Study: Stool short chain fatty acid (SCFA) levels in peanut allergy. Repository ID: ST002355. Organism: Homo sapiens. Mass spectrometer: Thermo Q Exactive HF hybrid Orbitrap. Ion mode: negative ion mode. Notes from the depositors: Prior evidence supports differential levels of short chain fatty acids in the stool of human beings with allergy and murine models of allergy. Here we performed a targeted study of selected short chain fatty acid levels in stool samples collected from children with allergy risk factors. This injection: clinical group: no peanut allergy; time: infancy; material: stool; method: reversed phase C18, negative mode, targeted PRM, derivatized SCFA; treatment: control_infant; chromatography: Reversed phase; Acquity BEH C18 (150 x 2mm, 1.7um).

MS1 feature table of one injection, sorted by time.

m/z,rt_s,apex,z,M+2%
439.141,568,9.9e3,-,-
325.289,568,7.6e3,-,-
171.831,568,7.1e3,-,-
337.202,569,1.1e4,-,-
423.100,569,1.0e4,-,-
431.132,569,9.2e3,-,-
191.107,569,6.6e3,-,-
163.897,569,2.1e4,-,-
293.885,569,1.2e4,-,-
241.882,569,1.1e4,-,-
345.171,569,1.0e4,-,-
163.941,569,6.9e3,-,-
373.150,569,5.9e3,-,-
459.127,569,2.8e4,1,-
355.122,569,2.3e4,-,-
490.097,569,2.2e4,-,-
495.089,569,1.9e4,-,-
463.078,569,1.6e4,-,-
363.095,569,1.6e4,-,-
336.076,569,9.0e3,-,-
410.162,569,7.1e3,-,-
396.990,569,6.9e3,-,-
323.900,569,6.0e3,-,-
368.087,569,1.3e4,-,-
227.129,569,9.2e3,-,-
309.857,569,7.3e3,-,-
165.055,569,6.5e3,-,-
324.882,570,8.7e3,-,-
230.766,570,7.8e3,-,-
200.986,570,7.5e3,-,-
328.167,570,6.5e3,-,-
327.191,570,1.9e4,-,-
232.764,570,8.3e3,-,-
405.060,570,7.9e3,-,-
325.148,570,7.6e3,-,-
204.956,570,6.8e3,-,-
385.140,570,5.6e3,-,-
257.919,571,1.4e4,-,-
488.081,571,1.1e4,-,-
207.976,571,8.3e3,-,-
250.145,572,1.9e4,-,-
228.963,572,1.7e4,-,-
375.878,572,1.4e4,-,-
314.874,572,1.3e4,-,-
379.120,572,8.7e3,-,-
180.930,572,7.3e3,-,-
154.990,572,1.2e4,-,-
319.049,573,2.5e4,-,-
347.050,573,2.5e4,-,-
173.118,573,2.1e4,-,-
333.015,573,1.7e4,-,-
299.132,573,2.7e4,-,-
354.119,573,2.7e4,-,-
226.918,573,2.4e4,-,-
196.117,573,2.3e4,-,-
241.815,573,1.9e4,-,-
341.017,573,1.9e4,-,-
199.899,573,1.3e4,-,-
152.046,573,2.5e4,-,-
348.041,573,2.4e4,-,-
376.014,573,2.2e4,-,-
277.178,573,2.1e4,-,-
362.941,573,2.1e4,-,-
278.093,574,2.6e4,-,-
196.941,574,2.5e4,-,-
299.160,574,2.3e4,-,-
218.982,574,2.3e4,-,-
174.914,574,2.0e4,-,-
150.982,574,2.0e4,-,-
414.030,574,1.7e4,-,-
442.004,574,2.9e4,-,-
380.051,574,2.4e4,-,-
240.061,575,2.4e4,-,-
183.027,575,1.2e4,-,-
227.966,576,1.6e4,-,-
339.014,576,1.1e4,-,-
399.920,576,1.0e4,-,-
395.130,576,1.1e4,-,-
232.764,576,8.7e3,-,-
313.128,576,7.8e3,-,-
266.131,576,1.7e4,-,-
356.924,576,7.0e3,-,-
355.122,577,2.0e4,-,-
174.996,577,1.3e4,-,-
242.874,577,9.3e3,-,-
314.151,577,9.2e3,-,-
156.924,577,8.6e3,-,-
209.921,577,5.6e3,-,-
312.136,577,2.6e4,-,-
179.034,577,7.1e3,-,-
156.894,577,6.8e3,-,-
324.943,577,6.7e3,-,-
398.887,577,6.3e3,-,-
257.176,577,5.3e3,-,-
336.176,577,2.1e4,-,-
257.076,577,9.3e3,-,-
234.158,577,7.2e3,-,-
288.953,577,5.9e3,-,-
195.060,577,5.9e3,-,-
297.117,577,5.7e3,-,-
297.245,577,1.4e4,-,-
325.290,577,9.6e3,-,-
162.893,577,8.1e3,-,-
329.126,577,7.5e3,-,-
181.937,577,5.3e3,-,-
333.898,578,1.2e4,-,-
308.156,578,8.1e3,-,-
290.874,578,7.5e3,-,-
193.932,578,7.0e3,-,-
427.859,578,1.1e4,-,-
339.909,578,7.3e3,-,-
180.929,578,6.9e3,-,-
171.831,578,8.6e3,-,-
151.039,579,1.6e4,-,-
228.994,579,5.5e3,-,-
277.184,579,5.4e3,-,-
243.956,579,5.3e3,-,-
309.132,579,7.8e3,-,-
248.900,579,7.7e3,-,-
469.913,579,6.5e3,-,-
235.861,579,8.4e3,-,-
323.150,580,1.1e4,-,-
168.029,580,7.1e3,-,-
342.873,580,5.8e3,-,-
179.902,580,5.5e3,-,-
345.155,580,9.2e3,-,-
171.980,580,1.4e4,-,-
342.146,580,8.6e3,-,-
235.992,580,7.2e3,-,-
248.909,580,6.2e3,-,-
191.107,580,5.8e3,-,-
323.901,580,7.2e3,-,-
200.919,580,6.7e3,-,-
358.178,580,6.2e3,-,-
385.939,580,5.8e3,-,-
411.894,580,5.8e3,-,-
204.956,580,5.7e3,-,-
197.154,581,9.9e3,-,-
294.885,581,6.2e3,-,-
216.853,581,5.7e3,-,-
242.148,581,9.6e3,-,-
369.906,581,5.8e3,-,-
423.146,581,5.5e3,-,-
385.880,582,5.4e3,-,-
333.135,582,2.0e4,-,-
265.890,582,1.5e4,-,-
222.886,582,8.2e3,-,-
380.160,582,6.7e3,-,-
379.922,582,6.3e3,-,-
172.830,582,6.2e3,-,-
219.862,582,6.0e3,-,-
269.140,582,5.8e3,-,-
356.162,582,1.1e4,-,-
187.133,582,5.3e3,-,-
227.038,582,6.2e3,-,-
210.937,582,5.5e3,-,-
363.870,583,7.6e3,-,-
187.873,583,6.0e3,-,-
237.077,583,1.3e4,-,-
171.831,583,8.9e3,-,-
268.192,583,6.0e3,-,-
215.092,583,5.6e3,-,-
322.904,583,5.5e3,-,-
181.086,583,1.3e4,-,-
372.095,583,6.1e3,-,-
237.924,583,5.9e3,-,-
282.954,583,5.4e3,-,-
168.948,584,7.2e3,-,-
381.088,584,6.3e3,-,-
438.279,584,1.1e4,-,-
171.831,584,7.8e3,-,-
476.109,584,2.5e4,1,27
237.897,584,5.4e3,-,-
297.246,585,1.4e4,-,-
378.069,585,9.1e3,-,-
313.175,585,5.4e3,-,-
325.288,586,1.2e4,-,-
411.146,586,6.6e3,-,-
297.117,586,6.3e3,-,-
204.966,586,6.2e3,-,-
428.115,586,5.9e3,-,-
224.921,586,8.9e3,-,-
463.896,586,6.4e3,-,-
243.124,586,5.7e3,-,-
356.924,586,6.8e3,-,-
223.085,586,5.3e3,-,-
431.229,587,1.1e4,-,-
286.970,587,7.6e3,-,-
317.892,587,6.7e3,-,-
166.926,587,5.7e3,-,-
156.066,587,5.3e3,-,-
297.061,587,1.7e4,-,-
325.079,587,1.1e4,-,-
242.875,587,8.6e3,-,-
235.861,587,8.0e3,-,-
325.906,587,7.6e3,-,-
292.871,587,5.9e3,-,-
371.190,587,1.1e4,-,-
468.897,587,6.1e3,-,-
253.904,587,5.8e3,-,-
227.129,587,1.1e4,-,-
267.144,587,1.0e4,-,-
399.920,587,7.5e3,-,-
369.906,587,6.0e3,-,-
379.120,587,5.7e3,-,-
192.041,588,1.4e4,-,-
171.831,588,8.8e3,-,-
327.974,588,8.1e3,-,-
235.990,588,8.9e3,-,-
285.171,588,6.8e3,-,-
169.050,588,6.1e3,-,-
162.838,588,5.5e3,-,-
345.902,588,6.2e3,-,-
385.939,588,6.0e3,-,-
225.915,588,6.0e3,-,-
160.915,588,6.6e3,-,-
381.115,588,5.7e3,-,-
339.909,589,7.2e3,-,-
407.188,589,5.7e3,-,-
168.948,589,5.5e3,-,-
463.139,589,6.6e3,-,-
488.829,589,6.5e3,-,-
411.855,589,5.5e3,-,-
326.151,589,5.4e3,-,-
285.048,589,9.1e3,-,-
417.112,589,5.9e3,-,-
297.244,590,2.0e4,-,-
423.100,590,1.2e4,-,-
174.996,590,1.2e4,-,-
179.034,590,5.5e3,-,-
181.937,590,5.4e3,-,-
171.831,590,1.0e4,-,-
191.107,590,7.5e3,-,-
249.905,590,5.8e3,-,-
159.981,591,6.6e3,-,-
453.286,591,1.7e4,1,-
407.281,591,6.6e3,-,-
310.862,591,5.9e3,-,-
383.208,591,5.6e3,-,-
481.317,591,5.3e3,-,-
185.006,591,7.8e3,-,-
356.115,591,7.7e3,-,-
185.042,591,6.7e3,-,-
243.124,591,6.6e3,-,-
182.988,591,6.6e3,-,-
272.026,591,6.4e3,-,-
358.178,591,5.5e3,-,-
488.081,591,1.2e4,-,-
495.099,591,1.0e4,-,-
379.983,591,8.7e3,-,-
280.058,591,7.8e3,-,-
227.038,591,5.5e3,-,-
234.976,592,7.5e3,-,-
270.029,592,2.1e4,-,-
190.062,592,1.6e4,-,-
207.957,592,7.6e3,-,-
315.833,592,5.4e3,-,-
367.147,592,6.2e3,-,-
187.133,592,5.7e3,-,-
277.184,593,6.2e3,-,-
437.849,593,6.0e3,-,-
382.131,593,1.8e4,-,-
223.902,593,7.4e3,-,-
385.939,593,5.5e3,-,-
323.901,593,5.4e3,-,-
210.983,593,6.6e3,-,-
204.956,593,6.5e3,-,-
463.139,593,6.3e3,-,-
181.931,593,5.4e3,-,-
266.910,593,5.4e3,-,-
180.929,594,6.6e3,-,-
339.909,594,6.5e3,-,-
219.845,594,5.5e3,-,-
235.862,594,8.5e3,-,-
488.118,594,7.3e3,-,-
213.022,594,6.1e3,-,-
395.151,594,2.7e4,1,-
427.111,594,2.5e4,-,-
325.080,594,1.3e4,-,-
329.159,594,1.3e4,-,-
174.914,594,1.2e4,-,-
397.078,594,1.1e4,-,-
439.141,594,1.1e4,-,-
460.086,594,9.2e3,-,-
275.115,594,8.6e3,-,-
228.994,594,5.9e3,-,-
366.979,595,1.6e4,-,-
434.132,595,1.3e4,-,-
325.287,595,9.7e3,-,-
242.875,595,9.0e3,-,-
395.130,595,8.3e3,-,-
321.121,595,6.9e3,-,-
368.977,595,1.2e4,-,-
274.960,595,8.4e3,-,-
165.055,595,6.6e3,-,-
237.897,595,5.9e3,-,-
269.140,595,7.3e3,-,-
288.953,595,5.8e3,-,-
338.076,596,9.0e3,-,-
216.853,596,7.2e3,-,-
431.132,596,6.7e3,-,-
387.115,596,6.0e3,-,-
287.906,596,5.6e3,-,-
199.939,596,5.3e3,-,-
300.152,596,2.1e4,-,-
437.071,596,7.8e3,-,-
295.882,596,6.6e3,-,-
314.151,596,5.8e3,-,-
388.879,596,5.5e3,-,-
227.038,596,5.3e3,-,-
297.062,597,1.7e4,-,-
357.109,597,1.4e4,-,-
385.133,597,1.1e4,-,-
180.929,597,6.5e3,-,-
317.892,597,5.5e3,-,-
371.190,597,9.5e3,-,-
423.183,597,7.9e3,-,-
259.816,597,5.8e3,-,-
431.229,597,8.8e3,-,-
320.871,597,5.3e3,-,-
327.114,598,9.4e3,-,-
379.176,598,9.4e3,-,-
379.120,598,7.7e3,-,-
159.981,598,6.4e3,-,-
157.086,598,6.0e3,-,-
179.902,598,5.4e3,-,-
409.146,598,5.3e3,-,-
264.118,598,1.6e4,-,-
323.901,598,7.3e3,-,-
356.198,598,1.5e4,-,-
310.124,598,1.4e4,-,-
210.983,598,5.6e3,-,-
160.841,598,5.6e3,-,-
273.171,598,5.5e3,-,-
297.245,598,1.7e4,-,-
171.831,598,8.5e3,-,-
156.066,598,5.6e3,-,-
381.192,599,9.3e3,-,-
282.950,599,6.5e3,-,-
205.011,599,5.4e3,-,-
325.289,599,1.3e4,-,-
201.932,599,5.5e3,-,-
257.176,599,5.4e3,-,-
444.891,599,5.3e3,-,-
226.029,599,5.7e3,-,-
465.102,600,6.4e3,-,-
249.905,600,6.1e3,-,-
254.906,600,5.4e3,-,-
171.831,600,8.3e3,-,-
199.097,600,8.0e3,-,-
179.902,601,5.3e3,-,-
331.080,601,1.0e4,-,-
319.114,601,7.5e3,-,-
241.054,601,7.4e3,-,-
163.940,601,5.8e3,-,-
227.038,601,6.4e3,-,-
268.869,601,6.4e3,-,-
248.909,601,6.0e3,-,-
369.906,601,5.8e3,-,-
251.126,602,2.9e4,-,-
345.155,602,2.1e4,-,-
375.181,602,1.5e4,-,-
307.087,602,1.5e4,-,-
171.831,602,8.3e3,-,-
383.208,602,6.9e3,-,-
180.929,602,6.3e3,-,-
225.915,602,6.1e3,-,-
173.828,602,6.1e3,-,-
161.913,602,5.8e3,-,-
397.163,602,1.0e4,-,-
297.062,602,1.6e4,-,-
353.093,602,1.3e4,-,-
174.914,602,1.2e4,-,-
235.861,602,9.0e3,-,-
345.171,602,8.0e3,-,-
330.179,602,7.6e3,-,-
431.132,602,7.2e3,-,-
343.064,602,6.4e3,-,-
256.846,602,6.0e3,-,-
370.083,603,1.5e4,-,-
325.080,603,1.3e4,-,-
299.160,603,2.7e4,-,-
190.948,603,1.7e4,-,-
367.907,603,7.8e3,-,-
159.893,603,6.0e3,-,-
293.180,603,5.4e3,-,-
171.831,603,1.1e4,-,-
255.106,603,9.2e3,-,-
305.918,604,6.7e3,-,-
444.891,604,6.0e3,-,-
411.855,604,5.8e3,-,-
381.136,604,2.0e4,-,-
204.956,604,7.2e3,-,-
172.829,604,5.3e3,-,-
256.939,605,8.6e3,-,-
242.875,605,8.0e3,-,-
315.833,605,6.2e3,-,-
191.107,605,5.5e3,-,-
381.192,605,5.6e3,-,-
338.826,605,1.6e4,-,-
